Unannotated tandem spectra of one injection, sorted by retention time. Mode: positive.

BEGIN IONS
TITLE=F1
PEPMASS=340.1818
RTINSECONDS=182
120.0840 6
123.0770 7
161.1306 6
172.0318 6
175.0987 8
178.1505 9
179.0326 7
188.1070 9
193.0627 5
223.8680 6
227.0260 5
232.8544 4
253.0773 7
255.0439 4
279.8986 7
284.8755 19
293.0891 10
294.8924 7
297.1016 9
298.8893 7
305.1183 7
307.8914 4
311.1819 6
313.1045 6
319.9088 5
320.8921 7
323.1443 5
324.8202 7
327.0997 4
328.9478 8
329.9032 8
340.1799 100
END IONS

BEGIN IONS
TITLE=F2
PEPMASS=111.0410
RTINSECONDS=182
74.9302 47
92.9858 16
97.0277 58
97.9914 44
100.0328 100
END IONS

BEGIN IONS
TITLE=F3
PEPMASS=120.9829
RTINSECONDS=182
84.9609 100
102.9705 50
109.0551 6
120.9829 58
END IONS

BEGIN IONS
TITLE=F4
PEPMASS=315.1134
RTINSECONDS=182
125.9861 13
149.0575 21
157.0811 22
163.0745 22
164.0528 25
176.0316 30
212.0863 28
214.0144 17
217.1540 19
219.0539 24
231.0766 24
240.0792 73
260.8928 26
267.9171 17
269.0570 30
272.0880 25
274.9060 24
277.0876 17
278.9456 10
282.8959 14
288.8978 27
294.9193 77
295.9167 40
295.9594 5
296.9004 20
296.9155 29
297.0995 100
299.9007 15
310.9648 28
312.9319 20
END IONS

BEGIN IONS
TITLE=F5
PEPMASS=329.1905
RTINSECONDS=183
123.1169 22
177.0079 15
177.1165 29
179.0686 23
189.0604 22
202.9840 37
203.0062 22
209.0693 19
210.1336 38
211.0807 16
222.8855 29
224.1976 24
225.0743 35
240.0939 28
248.0788 39
258.8660 22
258.9029 21
261.1285 20
276.9086 25
280.8873 26
283.9540 19
289.0965 26
292.8911 15
293.8913 28
294.9103 56
298.9121 24
305.0225 26
305.0499 22
307.1784 19
308.8953 17
310.9058 16
310.9560 32
311.1265 26
312.9289 100
327.2263 20
329.1937 19
END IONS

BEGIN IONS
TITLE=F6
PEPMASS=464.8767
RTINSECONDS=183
145.0741 12
175.1047 14
191.0799 14
217.0924 12
234.8979 14
237.1327 26
286.0871 19
287.1137 12
289.9593 14
300.2505 13
314.8613 15
315.8012 15
332.8633 17
333.3193 14
334.1599 12
340.8900 19
341.8514 21
350.8727 25
352.1828 14
358.8608 25
368.8915 18
374.8245 20
375.8152 18
387.0047 12
390.7963 15
391.1807 13
392.8390 17
421.9105 14
426.1311 20
428.8486 43
429.8545 19
430.8902 14
432.8085 13
446.8736 56
448.8596 21
464.8716 100
END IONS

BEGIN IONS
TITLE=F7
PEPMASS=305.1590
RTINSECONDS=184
118.0829 7
158.9972 7
161.0069 7
181.0514 9
189.0424 7
198.1050 2
199.0180 8
206.0548 7
207.0531 9
222.8855 21
222.9095 15
229.0828 11
235.8463 9
250.9909 2
251.9036 7
259.2070 4
263.8992 4
267.0417 6
268.9246 13
277.0912 6
278.0880 5
286.0615 5
286.9362 7
287.0290 9
292.8365 8
303.0704 6
303.1436 10
303.1792 18
305.1547 100
END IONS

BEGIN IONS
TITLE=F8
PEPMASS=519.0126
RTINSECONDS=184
133.0630 17
251.0649 13
269.9240 11
270.0707 11
320.1525 11
321.8393 14
339.9752 13
347.8120 15
354.8707 13
360.2740 12
374.0803 12
389.2444 11
394.8101 10
395.4785 25
403.4971 12
404.8597 14
409.2618 10
420.2196 10
420.9627 10
429.8491 11
430.1374 10
434.0977 11
442.9042 14
450.8118 14
456.8306 13
459.8198 12
470.8326 15
471.4509 14
480.3167 10
497.6053 10
498.4012 14
498.4896 29
499.0098 12
499.1726 12
507.5038 100
510.8105 10
END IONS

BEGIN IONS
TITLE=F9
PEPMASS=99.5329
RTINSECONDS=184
80.9948 20
88.0270 48
91.8961 4
97.0297 100
END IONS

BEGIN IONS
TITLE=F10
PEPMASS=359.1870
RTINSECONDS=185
89.0616 4
98.9750 3
133.0885 7
144.0784 3
161.0663 3
193.0835 2
196.0833 3
216.1227 4
227.0660 3
227.1051 2
232.1357 2
233.0723 10
239.9394 3
240.1114 3
245.0712 4
254.1430 4
259.1140 2
262.1302 3
262.9155 3
263.0786 3
272.9144 2
275.8866 3
277.0952 4
283.1741 3
295.0130 2
310.0796 5
315.1574 5
329.8888 3
331.2153 2
337.1680 10
337.6692 7
351.1961 2
357.1627 2
357.2222 3
359.1830 100
END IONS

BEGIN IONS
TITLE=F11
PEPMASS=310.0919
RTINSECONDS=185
97.0297 42
119.0893 52
148.0589 37
163.0798 25
167.0208 31
167.0681 27
181.0461 38
187.8576 39
189.0121 38
193.9531 41
204.0211 45
205.9212 33
211.0820 33
231.0072 44
232.9320 52
233.0921 44
234.9407 33
247.1251 23
255.8762 30
258.8930 58
260.9128 86
263.0852 53
270.9120 30
272.0646 24
272.8774 24
272.9141 30
278.9010 33
290.8951 34
291.9127 31
293.1396 23
294.9228 43
295.0839 30
299.9031 33
302.8957 41
304.0983 40
310.0914 100
END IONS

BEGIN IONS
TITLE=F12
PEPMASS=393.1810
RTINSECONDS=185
167.0746 13
189.0501 19
204.0616 11
207.0538 37
222.9332 15
223.9987 13
227.1912 12
233.0729 35
234.0726 10
240.1078 9
251.0794 34
277.0884 12
280.8644 10
294.8990 11
303.1295 11
314.8732 11
316.1810 10
318.8643 12
326.1465 10
330.0631 10
346.0036 9
348.1643 9
359.1816 15
359.6885 30
360.1867 20
360.3890 9
362.9375 12
370.0558 11
370.1766 100
370.6700 63
370.8795 9
372.8785 16
374.8860 9
377.4135 14
379.9122 12
380.1577 11
END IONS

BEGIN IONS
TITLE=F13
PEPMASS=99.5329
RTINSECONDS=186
79.0297 34
88.0253 100
88.0897 34
94.0307 5
97.0310 61
END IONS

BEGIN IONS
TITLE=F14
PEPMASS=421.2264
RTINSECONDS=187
139.0913 10
156.0831 9
163.0835 9
167.0696 20
177.1119 8
179.0741 12
179.0999 7
185.1598 9
234.9477 11
239.0212 8
263.0837 9
263.1040 9
280.0335 10
288.3384 12
297.1521 10
297.3513 9
307.1545 9
311.8690 9
322.8990 9
331.8919 11
334.0093 8
341.1431 8
352.3734 8
355.1581 13
356.8651 14
368.8809 11
374.2964 14
378.9866 10
387.1755 41
391.0825 11
399.8602 9
400.3694 13
401.1541 11
402.0307 17
419.0426 8
421.2207 100
END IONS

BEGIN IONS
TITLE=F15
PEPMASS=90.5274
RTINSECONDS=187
79.0201 47
88.0233 100
END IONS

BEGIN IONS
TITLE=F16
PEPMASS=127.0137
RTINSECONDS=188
105.0393 79
108.9893 68
114.0469 100
116.9289 47
118.0352 51
120.9812 52
END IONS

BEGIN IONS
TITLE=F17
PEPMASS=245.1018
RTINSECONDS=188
90.9420 3
162.9217 16
166.9251 7
193.9432 14
215.9382 14
217.0706 12
223.0845 13
225.9390 13
239.9405 14
245.1013 100
END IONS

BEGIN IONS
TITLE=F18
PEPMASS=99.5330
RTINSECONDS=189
79.0201 12
87.0083 13
88.0249 100
96.0082 11
97.0283 45
END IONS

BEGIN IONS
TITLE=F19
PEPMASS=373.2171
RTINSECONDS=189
89.0598 100
107.0725 8
133.0879 44
166.0930 20
173.0654 9
177.1109 42
188.1005 26
219.0653 11
219.1236 9
221.0874 7
221.1418 22
232.1297 13
233.1410 13
239.0874 8
283.1727 28
284.1729 13
289.9019 10
295.0540 13
298.8611 9
300.8654 8
302.8691 8
303.1620 8
307.1441 8
320.8702 12
325.1635 9
327.2062 13
331.1881 7
336.8847 9
338.8794 8
343.8884 8
349.1899 13
353.9816 12
364.1083 12
365.1568 10
373.2224 15
END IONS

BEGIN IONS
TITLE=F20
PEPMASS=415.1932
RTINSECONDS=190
129.1052 14
156.0883 11
161.0143 11
198.0736 12
207.0507 32
217.0963 15
218.0986 13
233.0682 34
247.1411 15
251.0819 22
276.9351 14
277.1031 17
279.1714 12
286.1457 10
302.1298 12
314.8327 13
329.9045 13
330.3774 15
344.8570 12
345.8970 12
350.8714 16
355.9131 11
367.9855 11
371.8781 14
380.1809 18
381.1950 22
381.7065 15
382.6916 14
386.3739 15
386.8856 26
388.9020 17
392.1877 100
392.6881 11
398.9119 12
401.8623 12
413.1476 16
END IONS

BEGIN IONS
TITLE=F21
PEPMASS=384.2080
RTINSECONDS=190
89.0604 22
109.0344 29
157.0846 25
177.1144 40
190.9877 20
221.1552 24
234.9381 20
239.0579 21
254.1397 18
277.0976 26
278.1002 20
282.8575 21
287.1396 20
297.2230 27
318.9128 17
321.8731 17
326.2428 22
336.8936 34
337.8230 17
338.8945 33
341.8695 23
342.8778 18
346.9788 16
350.0653 19
350.8660 19
351.1027 24
359.2070 20
360.3778 18
364.3706 18
366.8882 18
368.8899 21
370.0959 21
373.8692 19
381.6995 24
382.2438 16
384.2071 100
END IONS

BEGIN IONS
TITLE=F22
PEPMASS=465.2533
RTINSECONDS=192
133.0870 3
201.0407 3
212.9836 3
308.3423 3
314.8505 3
314.8791 3
330.8876 4
343.1752 3
350.8810 6
356.8034 6
361.3784 3
368.8834 4
369.8737 3
374.8218 7
376.1359 3
390.1982 4
392.8332 10
406.8596 3
410.8346 3
412.8539 4
413.3535 3
417.0309 3
418.8103 3
422.1828 4
425.3301 3
428.8508 16
429.8488 3
431.8045 3
446.8636 20
448.8585 5
461.9688 3
462.2381 10
462.7406 14
463.2379 3
463.2759 4
465.2476 100
END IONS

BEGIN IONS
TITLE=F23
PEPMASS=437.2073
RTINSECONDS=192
109.0659 4
182.0399 4
198.0862 3
205.1203 5
207.0539 7
233.0703 8
236.0971 3
251.0788 21
271.9708 3
273.8653 4
277.0960 25
284.1381 3
304.1397 4
321.1201 5
334.8898 3
348.1656 8
349.9000 4
387.8430 3
392.1945 11
392.6907 5
403.2088 9
403.7099 16
406.2110 11
410.0138 5
414.1986 100
414.7007 45
415.1977 8
415.7034 9
418.8553 4
425.0480 3
426.1750 4
429.6502 5
END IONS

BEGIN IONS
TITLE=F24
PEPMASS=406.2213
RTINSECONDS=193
89.0600 3
121.0319 1
133.0856 4
134.0903 1
177.1116 2
178.1239 1
188.1022 3
210.1097 1
221.1310 1
238.8722 2
263.1038 2
265.0671 1
280.8545 1
312.3265 1
314.8684 1
317.8384 1
328.9255 1
329.3769 1
333.8724 1
347.1682 1
348.0968 1
349.4095 1
370.8801 1
388.8906 1
388.9153 1
390.8682 1
395.2323 4
395.7373 1
403.2027 2
403.7064 7
404.2124 4
406.2168 100
END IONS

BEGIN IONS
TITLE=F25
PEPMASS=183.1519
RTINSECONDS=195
84.9597 5
96.9949 6
100.0741 23
113.9669 7
124.9773 27
128.0513 8
133.9799 44
134.9777 9
140.0502 3
141.9594 10
144.0038 6
146.1254 4
156.1379 100
157.1438 26
159.0547 7
159.9710 21
163.0191 9
163.9615 7
165.0884 6
165.9946 6
174.9889 6
183.1493 90
END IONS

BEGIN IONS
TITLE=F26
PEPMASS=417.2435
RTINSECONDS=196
89.0609 78
117.0881 7
131.0627 8
133.0869 100
144.0778 8
166.0899 34
173.0678 7
175.1040 9
177.1143 33
188.1003 26
209.0414 7
210.1146 11
213.9208 7
221.1428 9
222.1369 7
232.1271 15
233.0788 33
234.0834 15
237.1277 6
261.1412 9
300.8917 6
307.9027 8
314.8544 7
316.9073 7
329.8857 7
350.8662 10
357.8694 9
363.1499 8
368.8894 16
369.3835 12
384.9991 7
393.2106 7
411.3378 7
417.2466 17
END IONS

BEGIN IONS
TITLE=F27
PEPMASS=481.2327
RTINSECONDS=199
120.0811 5
163.0291 5
190.0509 6
207.0562 17
225.0615 5
233.0734 8
251.0782 13
252.0910 5
262.1213 7
277.0987 15
278.1046 7
303.1472 6
313.1121 5
314.8571 10
326.1556 5
329.8068 4
348.6535 5
350.8793 6
374.8278 7
392.8260 5
410.8457 5
414.1973 12
414.6997 13
421.1552 5
428.8662 6
436.2176 8
436.7149 8
446.8675 9
447.2368 21
447.7525 5
447.8523 6
450.2376 11
458.2271 100
458.7258 44
459.2311 8
464.8728 10
END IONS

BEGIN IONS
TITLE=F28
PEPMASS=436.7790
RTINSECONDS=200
89.0619 53
132.1003 17
133.0882 100
147.0674 11
155.0985 17
166.0931 14
177.1104 57
210.1173 28
232.1268 16
232.9274 17
268.1168 12
275.8727 17
283.8616 13
287.1512 15
298.1650 15
299.9075 21
320.1752 17
323.8716 12
326.8213 12
329.8712 13
337.1855 11
337.8851 16
341.3939 21
341.8096 13
351.0265 14
354.8618 18
371.2812 13
377.2381 13
378.8668 19
381.8986 16
383.7068 14
388.8883 11
398.8440 22
420.1131 14
435.2332 16
END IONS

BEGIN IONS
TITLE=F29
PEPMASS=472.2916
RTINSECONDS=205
89.0611 58
90.0651 5
117.0966 6
124.0814 7
131.0683 12
133.0869 100
134.0867 7
146.0955 6
151.0724 8
155.1016 31
177.1111 66
178.1180 17
199.1270 15
221.1370 21
222.1472 10
243.1487 7
254.8701 6
265.1582 10
265.1992 6
283.1735 13
285.0593 5
285.1912 5
312.0590 6
315.3468 7
321.8882 6
344.3870 5
346.0477 5
350.9869 5
354.2404 5
358.8248 7
369.3735 6
383.1090 5
396.1581 8
427.5001 5
449.1545 8
465.1490 5
END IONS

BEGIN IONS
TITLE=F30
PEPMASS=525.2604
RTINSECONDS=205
89.0591 9
133.0883 13
207.0544 7
233.0509 6
284.1391 8
305.8449 8
323.1797 7
323.4011 9
328.1675 9
328.9643 8
349.8967 6
350.8796 6
358.1322 9
387.2601 7
393.2184 9
406.7541 6
441.1399 8
452.7800 7
458.7228 10
468.3358 9
480.2501 11
485.7977 18
491.2644 20
491.7581 8
494.2662 7
502.2532 100
502.7534 13
503.2533 18
503.7508 7
504.3405 6
506.8781 7
508.5132 9
510.1628 7
511.0022 8
521.1407 8
522.5901 7
END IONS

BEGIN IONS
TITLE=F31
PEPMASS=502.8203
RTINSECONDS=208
89.0614 45
110.0767 10
117.0904 8
133.0877 100
177.1124 43
210.1189 38
213.0646 8
219.1230 14
221.1414 20
232.1269 13
254.1446 14
283.1803 8
301.8472 8
313.8220 10
317.0898 8
324.0456 10
331.8912 8
332.8469 9
340.0948 10
343.8286 11
350.8634 8
372.8859 9
377.8758 9
390.3564 9
396.9493 10
400.0736 8
424.9838 10
442.3094 11
453.1492 10
456.0066 10
457.8165 9
465.2975 8
476.4339 8
479.2460 9
493.3125 8
500.5742 9
END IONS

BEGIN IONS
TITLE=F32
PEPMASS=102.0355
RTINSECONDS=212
79.0181 47
84.9624 100
97.0959 11
98.0677 12
END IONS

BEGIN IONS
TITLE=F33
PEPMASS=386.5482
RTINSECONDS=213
89.0622 100
133.0851 46
137.0630 17
152.0656 16
174.0724 33
188.1074 20
189.0480 23
196.0883 19
221.1397 31
222.1434 22
240.1115 29
261.1231 25
272.8883 26
277.0978 18
283.1731 18
284.1436 24
299.9019 16
304.8493 20
327.2132 16
338.8843 17
350.6913 19
352.8704 28
368.8853 26
369.8961 21
375.1946 16
END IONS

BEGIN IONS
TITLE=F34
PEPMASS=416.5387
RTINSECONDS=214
145.0202 12
154.0752 9
163.0317 10
189.0395 13
207.0555 21
233.0718 35
240.1176 9
251.0849 31
252.0798 20
262.1204 17
277.0946 26
278.0952 15
282.8615 10
295.1098 12
314.8479 10
321.1371 11
323.1095 10
336.8835 9
352.7851 10
368.8789 17
378.8790 10
386.8848 14
393.8771 34
394.2056 49
395.8759 15
396.9172 9
399.1932 61
399.8536 18
401.2010 100
401.8720 23
414.8906 11
END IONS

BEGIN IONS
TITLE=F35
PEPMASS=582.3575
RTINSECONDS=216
89.0595 29
95.0526 7
102.0703 5
131.0680 9
133.0858 100
133.1197 6
157.0879 8
177.1118 68
178.1168 13
179.1192 6
190.9856 5
221.1468 6
222.1425 6
223.1555 8
239.1385 6
283.1775 8
309.0992 5
327.2080 7
344.8229 6
353.2275 9
371.2215 6
386.8972 5
394.0824 5
395.3206 6
405.0646 7
428.8460 5
429.8268 6
446.0062 7
459.2760 7
464.8193 6
495.3258 5
529.3150 8
531.3344 5
560.3505 5
570.1813 6
582.3533 10
END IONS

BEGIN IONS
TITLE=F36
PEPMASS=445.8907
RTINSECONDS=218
189.0437 54
195.1018 10
207.0494 11
218.0931 23
233.0677 44
234.0711 12
244.9094 22
251.0816 45
253.9128 11
262.9176 21
271.9290 16
277.0954 40
277.1194 18
293.0712 14
314.8541 12
321.6713 13
349.3543 11
352.8554 11
414.1941 12
423.2254 37
424.2349 15
425.2296 15
428.8772 20
429.8371 15
430.8845 100
431.2157 20
443.1636 12
END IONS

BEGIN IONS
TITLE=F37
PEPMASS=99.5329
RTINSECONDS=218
80.9932 100
END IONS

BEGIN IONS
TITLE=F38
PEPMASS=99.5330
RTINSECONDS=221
88.0249 100
97.0303 67
END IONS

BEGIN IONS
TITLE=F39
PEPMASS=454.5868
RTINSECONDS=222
80.0565 6
89.0607 71
90.0643 6
102.0681 10
117.0913 6
124.0829 12
131.0712 6
133.0864 100
134.0910 7
144.0775 7
146.0938 11
155.0979 12
164.1035 12
166.0893 11
168.1068 8
175.0986 8
177.1128 72
178.1155 8
188.1062 17
199.1257 11
210.1143 12
221.1382 22
232.1304 5
239.1491 4
243.1470 5
254.1417 5
265.1656 6
277.0945 4
283.1761 14
327.2069 4
393.2126 6
437.2377 5
452.9076 27
END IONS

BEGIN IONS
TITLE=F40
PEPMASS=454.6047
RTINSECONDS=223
87.0470 14
89.0606 63
124.0802 15
133.0858 100
134.0863 8
155.0994 16
164.1076 11
166.0937 14
167.0842 9
177.1121 74
186.1148 8
188.1151 11
210.1154 8
211.9587 9
215.1274 9
219.0947 11
221.1389 17
232.1252 9
243.1544 19
255.1480 9
261.1339 9
261.8194 9
283.1719 15
289.9345 7
305.8287 9
306.1588 8
314.8460 7
326.9485 8
327.2014 20
354.8124 8
374.1042 10
379.9427 7
416.3262 7
425.3028 8
435.2575 14
444.7748 7
END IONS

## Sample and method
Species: Homo sapiens
Acquired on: maXis
This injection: clinical group: healthy; extract: ethanol-water 1:1; method: C18 reverse phase, ESI positive, maXis; material: facial skin swab
Data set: Shiseido skin samples
